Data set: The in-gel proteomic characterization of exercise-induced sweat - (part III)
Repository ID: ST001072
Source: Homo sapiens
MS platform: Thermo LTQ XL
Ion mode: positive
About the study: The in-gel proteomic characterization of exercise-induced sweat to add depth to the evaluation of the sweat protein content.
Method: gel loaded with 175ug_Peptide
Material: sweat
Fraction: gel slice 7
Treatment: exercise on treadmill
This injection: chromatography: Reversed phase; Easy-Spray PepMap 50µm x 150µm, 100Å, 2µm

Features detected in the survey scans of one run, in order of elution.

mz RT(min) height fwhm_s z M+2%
1150.695 13.39 7.0e3 53 - -
857.738 13.39 6.3e3 25 - -
360.028 13.39 5.1e3 13 - -
405.953 13.41 4.6e3 14 - -
816.845 13.49 7.4e3 50 - -
1172.687 13.49 7.2e3 19 - -
764.761 13.49 6.8e3 27 - -
1148.697 13.49 6.2e3 20 - -
927.753 13.49 5.4e3 17 - -
848.734 13.49 4.7e3 16 - -
946.802 13.54 9.6e3 113 - -
1030.694 13.54 7.0e3 24 - -
494.870 13.54 5.1e3 21 - -
452.881 13.54 4.6e3 33 - -
963.784 13.57 5.8e3 18 - -
829.781 13.57 5.4e3 36 - -
750.784 13.57 5.1e3 23 - -
470.885 13.57 5.0e3 28 - -
470.873 13.57 4.2e3 30 - -
498.828 13.63 9.7e3 192 - -
959.738 13.63 6.8e3 72 - -
800.828 13.63 5.8e3 64 - -
852.808 13.63 5.7e3 25 - -
843.750 13.63 4.5e3 17 - -
535.849 13.68 6.0e3 66 - -
847.771 13.68 4.3e3 17 - -
832.761 13.73 9.2e3 35 - -
761.759 13.73 9.1e3 62 - -
897.735 13.73 9.0e3 78 - -
442.907 13.73 5.2e3 50 - -
1163.668 13.76 8.5e3 88 - -
1033.712 13.76 6.8e3 12 - -
615.829 13.76 6.3e3 12 - -
801.781 13.76 6.2e3 19 - -
582.802 13.76 5.9e3 69 - -
408.919 13.76 4.3e3 31 - -
484.852 13.80 4.2e3 33 - -
682.886 13.80 3.7e3 22 - -
674.852 13.85 6.0e3 15 - -
787.749 13.85 5.2e3 39 - -
716.835 13.85 5.2e3 22 - -
846.754 13.85 4.7e3 30 - -
561.816 13.85 4.3e3 34 - -
702.804 13.88 1.2e4 104 1 -
860.787 13.88 1.0e4 144 - -
634.803 13.88 7.2e3 100 - -
907.690 13.88 6.9e3 56 - -
1179.640 13.88 6.1e3 9 - -
854.772 13.88 4.8e3 16 - -
696.786 13.91 7.3e3 154 - -
718.776 13.91 7.0e3 20 - -
775.806 13.91 5.9e3 35 - -
742.746 13.91 4.8e3 13 - -
560.812 13.91 4.4e3 24 - -
827.808 13.93 5.3e3 6 - -
1043.664 13.95 6.5e3 19 - -
727.782 13.95 5.4e3 64 - -
620.811 13.95 5.2e3 20 - -
709.732 13.95 4.0e3 18 - -
852.772 13.97 5.6e3 29 - -
691.768 13.97 5.2e3 13 - -
680.805 13.97 4.8e3 11 - -
833.767 13.97 4.6e3 17 - -
745.747 13.99 5.3e3 17 - -
738.769 13.99 5.2e3 20 - -
838.780 14.09 7.7e3 58 - -
984.769 14.09 5.8e3 22 - -
1011.718 14.09 5.7e3 51 - -
713.793 14.09 3.9e3 12 - -
596.837 14.09 3.2e3 18 - -
706.842 14.11 6.2e3 70 - -
617.811 14.17 5.4e3 29 - -
674.853 14.19 5.1e3 40 - -
765.736 14.19 4.2e3 22 - -
614.810 14.24 6.3e3 25 - -
682.889 14.24 4.8e3 11 - -
1014.721 14.24 4.7e3 27 - -
705.798 14.24 4.5e3 16 - -
781.763 14.24 3.9e3 18 - -
848.735 14.30 6.4e3 17 - -
421.862 14.30 5.5e3 35 - -
742.745 14.30 5.3e3 13 - -
1120.750 14.30 4.5e3 20 - -
515.891 14.30 4.2e3 38 - -
916.654 14.30 3.2e3 13 - -
709.816 14.32 9.8e3 33 - -
859.780 14.32 7.3e3 198 - -
874.745 14.35 7.7e3 75 - -
764.761 14.35 6.0e3 130 - -
484.852 14.35 5.7e3 27 - -
814.816 14.35 4.7e3 39 - -
410.913 14.35 4.1e3 10 - -
583.805 14.35 3.7e3 13 - -
625.784 14.38 9.1e3 59 - -
588.838 14.38 8.2e3 94 - -
436.871 14.38 7.2e3 56 - -
415.037 14.38 6.5e3 111 - -
738.770 14.38 5.6e3 79 - -
535.849 14.40 7.2e3 60 - -
763.798 14.40 6.2e3 111 - -
901.742 14.40 3.1e3 11 - -
442.846 14.43 6.3e3 61 - -
1092.738 14.46 6.9e3 39 - -
581.890 14.46 5.4e3 41 - -
619.806 14.46 5.4e3 34 - -
578.844 14.46 3.6e3 18 - -
403.851 14.48 7.1e3 21 - -
734.844 14.48 5.5e3 57 - -
693.807 14.48 5.3e3 49 - -
669.784 14.48 5.2e3 53 - -
838.798 14.48 4.2e3 36 - -
800.828 14.48 3.8e3 21 - -
582.801 14.53 5.2e3 55 - -
781.763 14.53 4.4e3 26 - -
1053.678 14.53 3.8e3 25 - -
787.750 14.61 5.4e3 18 - -
718.835 14.61 5.3e3 24 - -
1027.692 14.64 6.0e3 51 - -
1020.739 14.64 5.3e3 56 - -
555.837 14.64 5.0e3 36 - -
801.783 14.64 3.8e3 22 - -
697.782 14.64 3.4e3 20 - -
429.089 14.72 5.6e3 55 - -
560.813 14.77 3.8e3 25 - -
587.854 14.80 7.2e3 47 - -
857.741 14.80 6.2e3 51 - -
578.822 14.80 4.4e3 23 - -
959.741 14.80 3.8e3 12 - -
891.718 14.83 6.6e3 74 - -
697.850 14.83 4.5e3 12 - -
596.836 14.83 3.6e3 38 - -
578.883 14.87 6.4e3 62 - -
360.029 14.87 5.0e3 47 - -
881.723 14.87 4.6e3 36 - -
829.783 14.87 3.6e3 7 - -
664.731 14.87 3.5e3 25 - -
745.748 14.90 5.5e3 68 - -
814.817 14.90 5.0e3 42 - -
772.766 14.90 3.8e3 11 - -
630.782 14.90 3.3e3 22 - -
400.861 14.90 2.9e3 19 - -
775.807 14.95 4.2e3 57 - -
872.667 14.95 3.7e3 19 - -
1008.682 14.95 3.5e3 28 - -
706.802 14.97 9.1e3 82 - -
750.784 14.97 5.2e3 34 - -
745.787 14.97 5.0e3 28 - -
400.985 15.03 4.3e3 49 - -
1234.730 15.03 4.2e3 33 - -
357.067 15.03 3.2e3 14 - -
373.900 15.06 6.2e3 129 - -
421.862 15.06 4.4e3 48 - -
742.747 15.08 5.6e3 40 - -
556.888 15.13 5.1e3 29 - -
1163.667 15.13 4.4e3 23 - -
627.822 15.13 4.0e3 15 - -
569.824 15.15 6.9e3 95 - -
470.873 15.15 4.7e3 13 - -
674.852 15.15 4.5e3 29 - -
533.809 15.15 4.4e3 18 - -
852.806 15.15 4.1e3 28 - -
547.843 15.15 3.5e3 16 - -
570.866 15.15 2.7e3 13 - -
671.764 15.18 3.9e3 33 - -
606.771 15.22 6.0e3 107 - -
838.839 15.22 4.5e3 23 - -
868.725 15.22 3.1e3 17 - -
494.849 15.24 4.9e3 62 - -
524.901 15.24 3.6e3 14 - -
697.850 15.26 6.5e3 24 - -
872.704 15.26 4.4e3 38 - -
620.826 15.31 5.9e3 38 - -
713.792 15.31 4.4e3 26 - -
827.742 15.31 3.5e3 16 - -
432.896 15.31 3.1e3 32 - -
454.901 15.33 8.1e3 278 - -
696.415 15.33 5.8e3 14 - -
410.914 15.33 2.8e3 13 - -
801.783 15.35 5.2e3 29 - -
436.871 15.35 4.4e3 36 - -
645.789 15.35 3.5e3 16 - -
709.815 15.35 3.2e3 12 - -
907.689 15.37 4.8e3 26 - -
765.740 15.37 4.0e3 18 - -
742.745 15.37 4.0e3 8 - -
749.765 15.37 3.8e3 26 - -
510.823 15.37 2.7e3 35 - -
615.829 15.42 4.8e3 14 - -
844.817 15.45 5.1e3 18 - -
484.852 15.45 4.4e3 30 - -
724.812 15.45 4.3e3 12 - -
634.803 15.45 4.2e3 68 - -
745.788 15.45 3.9e3 37 - -
696.786 15.51 4.6e3 41 - -
649.765 15.51 3.3e3 23 - -
712.759 15.51 3.0e3 23 - -
361.852 15.51 2.7e3 28 - -
669.783 15.56 3.9e3 19 - -
740.380 15.59 2.7e3 20 - -
570.827 15.61 4.3e3 15 - -
874.744 15.61 3.1e3 14 - -
968.797 15.64 4.8e3 39 - -
1098.756 15.64 4.3e3 26 - -
582.859 15.64 2.7e3 16 - -
881.720 15.67 5.0e3 17 - -
442.908 15.67 4.5e3 102 - -
577.899 15.73 5.3e3 86 - -
470.874 15.73 4.3e3 47 - -
890.779 15.73 3.2e3 25 - -
517.844 15.75 4.6e3 58 - -
750.783 15.75 3.3e3 14 - -
360.915 15.77 5.1e3 138 - -
561.875 15.77 3.7e3 72 - -
1521.832 15.79 4.0e3 13 - -
875.747 15.79 2.8e3 13 - -
884.764 15.83 5.3e3 23 - -
362.853 15.83 4.4e3 37 - -
496.846 15.83 3.1e3 11 - -
425.900 15.83 2.9e3 12 - -
655.804 15.83 2.9e3 26 - -
560.812 15.85 4.6e3 22 - -
598.869 15.85 4.5e3 13 - -
405.953 15.85 3.1e3 24 - -
693.808 15.88 4.7e3 15 - -
494.849 15.88 4.4e3 42 - -
696.416 15.88 4.4e3 24 - -
619.806 15.88 3.2e3 15 - -
590.853 15.88 3.0e3 22 - -
848.733 15.89 4.0e3 10 - -
682.876 15.89 3.8e3 28 - -
724.813 15.93 4.8e3 53 - -
614.810 15.93 4.6e3 14 - -
442.846 15.93 3.7e3 15 - -
781.825 15.93 3.5e3 41 - -
533.809 15.93 3.3e3 15 - -
524.901 15.99 4.1e3 21 - -
403.852 16.04 5.5e3 24 - -
750.763 16.04 4.1e3 15 - -
469.889 16.04 3.7e3 33 - -
556.887 16.04 3.0e3 19 - -
416.901 16.04 2.2e3 16 - -
720.813 16.12 3.2e3 22 - -
468.911 16.12 2.7e3 38 - -
486.878 16.18 2.8e3 16 - -
376.887 16.18 2.8e3 31 - -
535.850 16.20 6.8e3 40 - -
521.868 16.20 2.1e3 15 - -
452.881 16.25 4.3e3 27 - -
361.025 16.25 3.5e3 24 - -
510.822 16.25 2.4e3 16 - -
442.846 16.30 3.1e3 26 - -
716.836 16.30 2.6e3 26 - -
832.760 16.36 3.4e3 37 - -
734.844 16.39 3.3e3 33 - -
665.808 16.44 4.2e3 12 - -
614.811 16.49 4.0e3 16 - -
570.827 16.52 5.1e3 34 - -
606.772 16.52 4.3e3 43 - -
586.876 16.52 4.0e3 61 - -
763.798 16.52 3.3e3 32 - -
568.871 16.52 3.0e3 42 - -
745.750 16.60 3.6e3 14 - -
682.875 16.60 2.7e3 8 - -
625.785 16.68 3.8e3 22 - -
400.985 16.72 4.5e3 64 - -
557.832 16.72 4.4e3 38 - -
470.874 16.72 4.0e3 36 - -
578.822 16.72 3.5e3 9 - -
696.787 16.82 3.1e3 27 - -
379.917 16.86 2.7e3 15 - -
425.959 16.86 2.3e3 11 - -
884.764 16.88 4.0e3 31 - -
682.882 16.94 2.8e3 13 - -
598.869 16.97 3.1e3 8 - -
376.887 16.99 4.2e3 31 - -
494.849 17.01 4.3e3 20 - -
761.760 17.10 5.2e3 15 - -
442.908 17.10 5.1e3 32 - -
897.735 17.10 2.7e3 12 - -
537.300 17.14 3.5e3 6 - -
570.827 17.17 3.4e3 37 - -
494.849 17.21 3.6e3 93 - -
842.777 17.23 4.5e3 29 - -
470.873 17.23 4.2e3 160 - -
561.270 17.23 3.2e3 23 - -
705.214 17.25 3.3e3 11 - -
566.829 17.30 3.5e3 55 - -
557.832 17.30 3.2e3 15 - -
439.867 17.34 4.7e3 112 - -
962.778 17.36 2.6e3 51 - -
362.853 17.41 3.8e3 28 - -
764.762 17.41 3.1e3 27 - -
626.201 17.47 4.0e3 136 - -
803.242 17.76 3.4e3 45 - -
695.269 17.81 6.6e3 181 - -
757.166 17.81 4.4e3 158 - -
478.283 17.89 2.9e3 45 - -
591.232 17.97 1.2e4 202 - -
690.256 17.97 6.0e3 107 - -
761.760 17.97 4.2e3 41 - -
498.828 17.97 3.1e3 26 - -
546.234 18.05 2.4e3 28 - -
668.274 18.11 2.6e3 26 - -
657.259 18.16 3.8e3 33 - -
673.226 18.16 3.6e3 14 - -
841.201 18.19 3.1e3 17 - -
580.253 18.25 8.9e3 156 - -
602.235 18.25 5.4e3 99 - -
607.197 18.25 3.6e3 152 - -
582.211 18.25 2.8e3 23 - -
767.274 18.25 2.8e3 36 - -
819.210 18.28 5.5e3 166 - -
628.787 18.30 3.7e3 109 - -
587.854 18.30 3.5e3 86 - -
675.263 18.30 3.2e3 33 - -
835.183 18.35 7.1e3 182 - -
705.227 18.35 5.4e3 82 - -
668.274 18.35 3.5e3 65 - -
575.259 18.41 1.0e4 198 - -
627.209 18.41 9.0e3 191 - -
581.276 18.41 7.7e3 223 - -
653.281 18.41 6.5e3 140 - -
825.227 18.41 5.7e3 125 - -
421.224 18.41 3.3e3 99 - -
638.255 18.44 4.1e3 118 - -
581.257 18.44 3.1e3 21 - -
569.824 18.44 2.7e3 36 - -
611.236 18.52 5.3e3 97 - -
376.887 18.52 4.4e3 105 - -
362.853 18.52 2.9e3 69 - -
961.204 18.52 2.6e3 22 - -
590.224 18.62 6.2e3 195 - -
561.270 18.62 4.2e3 188 - -
939.221 18.62 2.9e3 60 - -
511.171 18.72 4.7e3 151 - -
531.198 18.72 4.3e3 104 - -
442.847 18.72 3.3e3 63 - -
733.308 18.72 3.2e3 106 - -
510.220 18.72 3.1e3 170 - -
724.813 18.72 2.8e3 51 - -
592.235 18.72 2.8e3 48 - -
517.337 18.82 1.2e4 169 - -
568.242 18.82 5.5e3 137 - -
773.253 18.82 3.6e3 99 - -
521.277 18.82 3.5e3 86 - -
366.932 18.82 3.4e3 87 - -
789.256 18.82 2.3e3 45 - -
478.264 18.90 6.9e3 200 - -
478.283 18.90 5.1e3 73 - -
657.259 18.90 4.6e3 90 - -
705.215 18.90 4.4e3 91 - -
539.318 18.90 4.0e3 232 - -
393.298 18.90 2.4e3 59 - -
520.285 19.02 8.8e3 216 - -
438.250 19.02 8.7e3 224 - -
570.253 19.02 7.3e3 189 - -
673.287 19.02 7.2e3 229 - -
717.336 19.02 3.2e3 51 - -
374.854 19.02 1.9e3 48 - -
680.393 19.15 1.0e4 178 - -
702.375 19.15 4.1e3 53 - -
673.227 19.15 3.2e3 65 - -
569.824 19.15 3.1e3 36 - -
373.900 19.15 2.7e3 29 - -
803.245 19.25 4.2e3 128 - -
357.067 19.25 3.0e3 100 - -
809.263 19.25 2.6e3 109 - -
509.217 19.37 9.0e3 225 - -
499.262 19.37 5.6e3 156 - -
767.274 19.37 3.6e3 106 - -
582.211 19.37 2.8e3 60 - -
519.301 19.50 7.4e3 146 - -
367.209 19.50 4.3e3 125 - -
382.118 19.50 4.0e3 82 - -
651.245 19.50 3.8e3 181 - -
694.247 19.50 2.4e3 52 - -
493.245 19.55 5.1e3 123 - -
640.195 19.55 4.6e3 198 - -
515.345 19.55 3.9e3 19 - -
554.281 19.61 1.1e4 183 - -
539.288 19.61 8.8e3 225 - -
723.353 19.61 5.7e3 188 - -
400.985 19.61 4.5e3 218 - -
494.849 19.61 3.5e3 32 - -
616.273 19.61 3.3e3 143 - -
711.234 19.61 3.0e3 155 - -
682.883 19.61 2.2e3 33 - -
701.371 19.64 1.0e4 140 - -
677.265 19.64 6.0e3 217 - -
606.215 19.64 5.7e3 171 1 -
571.249 19.64 5.5e3 112 - -
682.235 19.64 3.7e3 165 - -
579.301 19.64 2.9e3 159 - -
536.250 19.64 2.5e3 83 - -
704.216 19.64 2.1e3 68 - -
537.300 19.69 7.9e3 224 - -
385.220 19.69 6.1e3 176 - -
613.251 19.69 3.2e3 193 - -
370.883 19.69 3.2e3 95 - -
439.254 19.69 2.2e3 28 - -
